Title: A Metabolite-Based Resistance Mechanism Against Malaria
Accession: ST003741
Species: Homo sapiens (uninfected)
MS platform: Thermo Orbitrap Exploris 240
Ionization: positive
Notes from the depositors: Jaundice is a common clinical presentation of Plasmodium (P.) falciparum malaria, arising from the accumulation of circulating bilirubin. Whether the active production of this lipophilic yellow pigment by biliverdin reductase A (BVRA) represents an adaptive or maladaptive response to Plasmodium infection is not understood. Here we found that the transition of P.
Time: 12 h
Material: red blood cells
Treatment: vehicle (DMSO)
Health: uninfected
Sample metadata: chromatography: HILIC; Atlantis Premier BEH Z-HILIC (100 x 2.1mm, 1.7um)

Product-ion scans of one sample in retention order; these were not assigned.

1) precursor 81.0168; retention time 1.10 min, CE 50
81.0170 | 100 / 65.9937 | 24 / 63.0064 | 8

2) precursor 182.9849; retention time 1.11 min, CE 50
151.0586 | 100 / 41.6998 | 70 / 86.7275 | 67 / 160.0794 | 64 / 74.7441 | 63 / 62.2847 | 59

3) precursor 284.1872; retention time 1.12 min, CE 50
80.9818 | 100 / 182.1038 | 93 / 136.8862 | 92

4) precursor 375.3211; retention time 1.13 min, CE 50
106.7429 | 100 / 54.4871 | 84 / 344.5173 | 72

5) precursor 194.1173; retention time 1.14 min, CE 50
135.0443 | 100 / 194.1176 | 73 / 58.0652 | 29 / 160.8439 | 23 / 176.0714 | 22

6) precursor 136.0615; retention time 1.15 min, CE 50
136.0619 | 100 / 57.0482 | 12

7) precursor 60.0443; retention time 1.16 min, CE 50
60.0443 | 100 / 43.0178 | 35 / 42.0338 | 2

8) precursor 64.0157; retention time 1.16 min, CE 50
61.4593 | 100 / 44.1938 | 95

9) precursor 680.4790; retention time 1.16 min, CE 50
164.9990 | 100 / 544.4308 | 98 / 103.2332 | 86 / 88.8644 | 86

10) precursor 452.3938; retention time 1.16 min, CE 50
89.0602 | 100 / 94.0356 | 89 / 97.9254 | 88 / 173.1060 | 81 / 285.1292 | 80 / 170.1248 | 77

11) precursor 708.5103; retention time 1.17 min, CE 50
495.2653 | 100 / 551.3271 | 87 / 327.0773 | 71 / 383.1397 | 52 / 439.2015 | 51 / 607.3896 | 36 / 147.1175 | 15 / 639.6041 | 12 / 86.9883 | 12 / 122.9045 | 10 / 197.9826 | 10

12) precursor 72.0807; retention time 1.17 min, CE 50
72.0808 | 100 / 40.2536 | 11

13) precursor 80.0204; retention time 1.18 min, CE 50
80.0202 | 100 / 64.9972 | 61 / 62.0139 | 50 / 63.9979 | 47 / 53.0231 | 27

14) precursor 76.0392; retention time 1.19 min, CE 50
76.0393 | 100 / 71.7495 | 39

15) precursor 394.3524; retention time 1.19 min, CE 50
89.0599 | 100 / 60.5310 | 88 / 198.7045 | 85 / 90.3645 | 80 / 127.2221 | 74 / 53.8388 | 74

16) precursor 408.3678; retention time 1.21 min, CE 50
103.0711 | 100 / 394.5705 | 100 / 220.8902 | 94 / 342.2269 | 88

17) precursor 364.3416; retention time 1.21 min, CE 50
194.0031 | 100 / 258.7830 | 89 / 207.2666 | 84 / 224.9208 | 83 / 101.0334 | 81

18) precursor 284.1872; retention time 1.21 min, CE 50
92.3883 | 100 / 139.8596 | 94 / 176.5109 | 85

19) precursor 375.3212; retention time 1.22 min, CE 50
100.5668 | 100 / 166.8678 | 96 / 340.7474 | 96 / 105.4151 | 90

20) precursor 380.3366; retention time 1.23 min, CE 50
280.7215 | 100 / 230.7632 | 84 / 77.9875 | 80 / 74.9526 | 78

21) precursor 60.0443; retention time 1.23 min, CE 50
60.0444 | 100 / 43.0178 | 36 / 42.0338 | 1

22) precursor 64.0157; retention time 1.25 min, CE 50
44.9768 | 100

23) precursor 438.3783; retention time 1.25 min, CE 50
301.2451 | 100 / 413.8217 | 97 / 127.0980 | 85 / 404.1124 | 83 / 83.0471 | 81 / 93.0217 | 74

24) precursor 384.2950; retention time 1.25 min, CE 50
59.0494 | 100 / 310.9020 | 79 / 97.8302 | 78 / 238.9611 | 74 / 137.4915 | 72 / 64.8500 | 71

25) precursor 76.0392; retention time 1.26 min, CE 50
76.0396 | 100 / 69.9152 | 60

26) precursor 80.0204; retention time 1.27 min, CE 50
80.0205 | 100 / 63.9978 | 82 / 65.0014 | 66 / 64.9973 | 65 / 62.0140 | 47 / 62.0102 | 27 / 42.0339 | 21

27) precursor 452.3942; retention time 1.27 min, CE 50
55.3215 | 100 / 93.9375 | 96 / 139.4451 | 93 / 64.0443 | 92 / 112.8587 | 91 / 88.1723 | 85 / 50.1017 | 82 / 55.2058 | 82 / 89.5624 | 81 / 195.2883 | 77

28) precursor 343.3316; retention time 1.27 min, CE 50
131.6230 | 100 / 91.2347 | 97 / 122.4649 | 95 / 144.3772 | 88 / 200.7870 | 88 / 106.0126 | 87 / 228.4195 | 86

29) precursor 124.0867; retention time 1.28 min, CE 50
124.0873 | 100 / 42.0338 | 36 / 67.0514 | 24 / 101.0063 | 24

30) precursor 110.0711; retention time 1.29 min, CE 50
110.0711 | 100 / 42.0338 | 54 / 68.0496 | 20 / 69.0449 | 18

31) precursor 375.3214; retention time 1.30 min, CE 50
78.6516 | 100 / 92.1279 | 84 / 140.2623 | 82 / 340.0036 | 77 / 329.0902 | 76

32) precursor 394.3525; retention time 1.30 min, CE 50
220.3244 | 100 / 376.6014 | 95 / 130.1925 | 92 / 73.2581 | 89 / 116.5790 | 88

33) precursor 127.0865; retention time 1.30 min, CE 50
127.0872 | 100 / 50.4482 | 46 / 45.3513 | 44

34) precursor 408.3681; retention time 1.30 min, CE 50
95.2161 | 100 / 167.3268 | 98 / 190.5996 | 91 / 72.7482 | 86 / 345.0813 | 84 / 52.6370 | 83 / 55.0725 | 76 / 219.7408 | 76 / 89.1860 | 71

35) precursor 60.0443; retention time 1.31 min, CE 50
60.0443 | 100 / 43.0178 | 29 / 42.0338 | 1

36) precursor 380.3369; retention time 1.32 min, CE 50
306.0597 | 100 / 190.8764 | 88 / 106.9999 | 88 / 127.8389 | 83

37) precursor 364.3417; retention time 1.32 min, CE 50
51.0704 | 100 / 274.5776 | 98 / 71.8072 | 90 / 93.7026 | 90 / 124.1462 | 81 / 72.0319 | 77

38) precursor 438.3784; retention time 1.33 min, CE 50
88.7324 | 100 / 138.2344 | 98 / 319.4498 | 93 / 138.7543 | 91 / 61.4297 | 85 / 86.0351 | 84 / 207.9820 | 83 / 117.3884 | 79

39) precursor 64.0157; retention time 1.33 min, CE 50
59.6623 | 100 / 40.5052 | 98

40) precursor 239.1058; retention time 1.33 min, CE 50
89.0597 | 100 / 126.9059 | 24 / 163.9641 | 24 / 69.0241 | 23

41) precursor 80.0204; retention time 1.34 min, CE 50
80.0204 | 100 / 62.0140 | 81 / 63.9978 | 62 / 64.9972 | 56 / 65.0011 | 38 / 62.0102 | 32 / 69.9613 | 24

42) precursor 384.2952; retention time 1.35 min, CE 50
158.8631 | 100 / 138.8820 | 82 / 150.0864 | 76 / 74.9478 | 76

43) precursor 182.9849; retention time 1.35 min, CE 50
69.4985 | 100 / 113.9633 | 99 / 95.2669 | 94 / 92.5272 | 88

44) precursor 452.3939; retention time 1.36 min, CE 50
89.0599 | 100 / 335.2988 | 97 / 132.7342 | 83 / 89.6569 | 81

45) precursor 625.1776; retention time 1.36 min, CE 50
625.1748 | 100 / 565.1538 | 87 / 406.0907 | 86 / 506.1398 | 80 / 186.2336 | 75 / 160.9171 | 72 / 570.1337 | 70 / 112.9504 | 66

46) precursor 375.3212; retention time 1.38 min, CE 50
137.5623 | 100 / 114.8113 | 98 / 140.2410 | 91 / 230.3933 | 91 / 70.4634 | 89 / 54.2686 | 79 / 301.2541 | 78

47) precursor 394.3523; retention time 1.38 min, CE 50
133.4211 | 100 / 152.0346 | 100 / 267.4421 | 93 / 50.4699 | 92 / 56.8348 | 87

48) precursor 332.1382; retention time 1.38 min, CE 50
91.0541 | 100 / 58.0650 | 41 / 240.2685 | 24

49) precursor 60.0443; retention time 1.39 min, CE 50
60.0443 | 100 / 43.0178 | 36 / 42.0338 | 1

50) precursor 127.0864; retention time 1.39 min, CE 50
127.0867 | 100 / 43.0917 | 60 / 47.2615 | 60 / 45.0336 | 57 / 108.3760 | 53

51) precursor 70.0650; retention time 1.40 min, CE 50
70.0651 | 100 / 42.0339 | 11

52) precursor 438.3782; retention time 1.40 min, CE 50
89.0598 | 100 / 363.2466 | 46 / 362.1444 | 41 / 148.9739 | 40

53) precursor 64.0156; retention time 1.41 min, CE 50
45.7204 | 100 / 42.8193 | 99 / 42.3471 | 90

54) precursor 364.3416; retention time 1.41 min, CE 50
128.1536 | 100 / 271.9725 | 95 / 352.0242 | 95 / 164.1357 | 92 / 227.0257 | 90

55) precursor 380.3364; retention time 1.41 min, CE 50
214.2924 | 100 / 190.2354 | 94 / 101.2258 | 91 / 53.7048 | 90 / 50.6731 | 85 / 58.4471 | 82

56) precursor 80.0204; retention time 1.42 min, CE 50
63.9978 | 100 / 80.0203 | 97 / 65.0012 | 82 / 62.0139 | 57 / 64.9972 | 50 / 62.0101 | 42 / 42.0338 | 39 / 55.9603 | 27

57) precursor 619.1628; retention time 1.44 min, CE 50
619.1627 | 100 / 501.1367 | 84 / 560.1490 | 40 / 500.1395 | 10 / 499.1252 | 9 / 485.1052 | 7 / 305.7101 | 5 / 78.8838 | 4

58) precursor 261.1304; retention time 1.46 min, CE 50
261.1330 | 100 / 120.2343 | 54 / 124.1493 | 51 / 159.4770 | 50 / 52.5974 | 50 / 167.3618 | 43 / 163.9179 | 43

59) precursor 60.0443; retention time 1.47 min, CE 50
60.0443 | 100 / 43.0178 | 35 / 42.0338 | 1

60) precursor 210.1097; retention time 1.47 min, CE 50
72.5523 | 100 / 97.3726 | 94 / 136.3917 | 92 / 71.7279 | 92 / 51.3492 | 80

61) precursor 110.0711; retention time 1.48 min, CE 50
110.0714 | 100 / 42.0338 | 33 / 91.1277 | 15

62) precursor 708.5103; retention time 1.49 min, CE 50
327.0784 | 100 / 495.2625 | 98 / 551.3270 | 82 / 383.1408 | 47 / 439.2051 | 39 / 607.3887 | 26 / 251.0478 | 23 / 254.0087 | 19 / 108.9393 | 19 / 685.8325 | 16

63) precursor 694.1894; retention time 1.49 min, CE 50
616.1751 | 100 / 557.1624 | 71 / 498.1499 | 55 / 497.1419 | 43 / 483.1299 | 7 / 534.0556 | 7 / 430.9673 | 6 / 680.1376 | 6 / 402.2354 | 5

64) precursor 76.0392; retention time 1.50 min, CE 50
76.0394 | 100

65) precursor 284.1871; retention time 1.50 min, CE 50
71.8393 | 100 / 229.8980 | 98 / 56.8786 | 93

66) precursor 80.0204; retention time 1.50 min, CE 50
80.0204 | 100 / 63.9976 | 85 / 62.0141 | 58 / 65.0013 | 57 / 64.9971 | 35 / 62.0103 | 29 / 42.0338 | 27

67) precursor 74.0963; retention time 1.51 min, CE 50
74.0964 | 100 / 46.0651 | 9

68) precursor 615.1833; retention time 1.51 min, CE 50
615.1823 | 100 / 497.1566 | 74 / 556.1705 | 66 / 496.1499 | 40 / 498.1517 | 16 / 482.1316 | 13 / 557.1645 | 12 / 495.1403 | 10 / 481.1237 | 9 / 555.1674 | 6 / 467.1008 | 4 / 483.1306 | 3 / 471.9817 | 3 / 165.1035 | 3

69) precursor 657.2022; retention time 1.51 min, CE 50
90.6929 | 100 / 344.1968 | 97 / 109.1610 | 91 / 387.2914 | 88 / 212.8278 | 86 / 91.4966 | 75

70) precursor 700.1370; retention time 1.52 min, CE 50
577.9796 | 100 / 557.1605 | 88 / 497.1488 | 82 / 116.8911 | 77 / 357.1360 | 71 / 74.0358 | 67

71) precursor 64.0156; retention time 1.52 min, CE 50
42.3760 | 100 / 56.6775 | 83 / 40.2486 | 83 / 40.0117 | 82 / 62.4234 | 82 / 42.3252 | 81 / 42.8957 | 80 / 42.8064 | 79 / 45.8268 | 77 / 59.8173 | 76 / 49.3007 | 76 / 44.1084 | 75 / 54.1996 | 73 / 51.1013 | 71

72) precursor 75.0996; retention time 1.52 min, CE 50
75.0998 | 100 / 61.2292 | 12

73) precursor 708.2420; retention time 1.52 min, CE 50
495.2651 | 100 / 551.3309 | 81 / 327.0771 | 79 / 439.2004 | 53 / 383.1411 | 42 / 288.7605 | 37 / 114.0669 | 37 / 637.6927 | 37 / 278.2959 | 37 / 121.9730 | 35

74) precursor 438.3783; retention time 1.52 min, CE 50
122.4616 | 100 / 90.9152 | 96 / 57.4401 | 90

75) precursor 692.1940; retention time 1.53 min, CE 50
614.1835 | 100 / 496.1557 | 86 / 555.1725 | 64 / 495.1458 | 57 / 481.1281 | 32 / 328.8833 | 20 / 73.9568 | 20

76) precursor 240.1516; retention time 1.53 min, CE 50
219.5171 | 100 / 56.3451 | 85 / 69.4750 | 83 / 222.6718 | 79

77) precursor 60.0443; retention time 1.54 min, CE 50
60.0443 | 100 / 43.0178 | 30 / 42.0338 | 1

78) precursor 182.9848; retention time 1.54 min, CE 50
113.9636 | 100 / 133.9445 | 62 / 49.8903 | 58 / 63.3905 | 57 / 45.4343 | 53

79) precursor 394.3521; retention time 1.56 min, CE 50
394.3513 | 100 / 356.7650 | 84 / 89.0596 | 81 / 199.9934 | 65

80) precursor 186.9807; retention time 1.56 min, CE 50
119.8338 | 100 / 118.9675 | 95 / 175.8344 | 95 / 59.4850 | 85 / 75.3968 | 85 / 78.6765 | 80

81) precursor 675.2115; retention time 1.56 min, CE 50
71.3806 | 100 / 82.1271 | 94 / 223.4750 | 90 / 155.2824 | 86 / 164.3424 | 80

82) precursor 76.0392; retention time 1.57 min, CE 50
76.0395 | 100 / 67.2229 | 50 / 48.9870 | 41 / 57.8614 | 41

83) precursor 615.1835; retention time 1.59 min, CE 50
615.1832 | 100 / 497.1558 | 56 / 556.1703 | 56 / 496.1499 | 41 / 482.1321 | 11 / 498.1516 | 9 / 481.1233 | 8 / 557.1611 | 7 / 495.1474 | 7 / 555.1627 | 5 / 467.1086 | 5 / 483.1313 | 3 / 466.1019 | 3 / 480.1188 | 2

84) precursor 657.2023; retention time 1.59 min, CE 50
616.1749 | 100 / 498.1553 | 70 / 557.1624 | 63 / 455.2036 | 49 / 446.0742 | 48

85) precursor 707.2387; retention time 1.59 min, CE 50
98.1113 | 100 / 204.2576 | 100 / 285.8708 | 87 / 287.9882 | 87

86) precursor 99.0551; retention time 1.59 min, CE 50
99.0557 | 100 / 99.0918 | 62

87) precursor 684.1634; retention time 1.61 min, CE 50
521.1388 | 100 / 594.1697 | 79 / 498.1497 | 23 / 656.1659 | 21 / 612.1830 | 19 / 638.1569 | 14 / 579.1465 | 11 / 593.1608 | 8 / 562.1576 | 7

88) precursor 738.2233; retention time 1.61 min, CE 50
441.8684 | 100 / 78.5371 | 81 / 80.1251 | 81 / 130.5482 | 80 / 192.7504 | 78 / 432.5489 | 77 / 219.3780 | 74

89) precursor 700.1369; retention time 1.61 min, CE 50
610.1498 | 100 / 616.1882 | 54 / 155.9810 | 54 / 137.9702 | 50 / 80.9242 | 46 / 130.1749 | 44 / 452.8125 | 42

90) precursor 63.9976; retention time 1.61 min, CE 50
40.4128 | 100 / 63.9978 | 96

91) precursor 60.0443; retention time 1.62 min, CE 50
60.0443 | 100 / 43.0178 | 36 / 42.0338 | 1
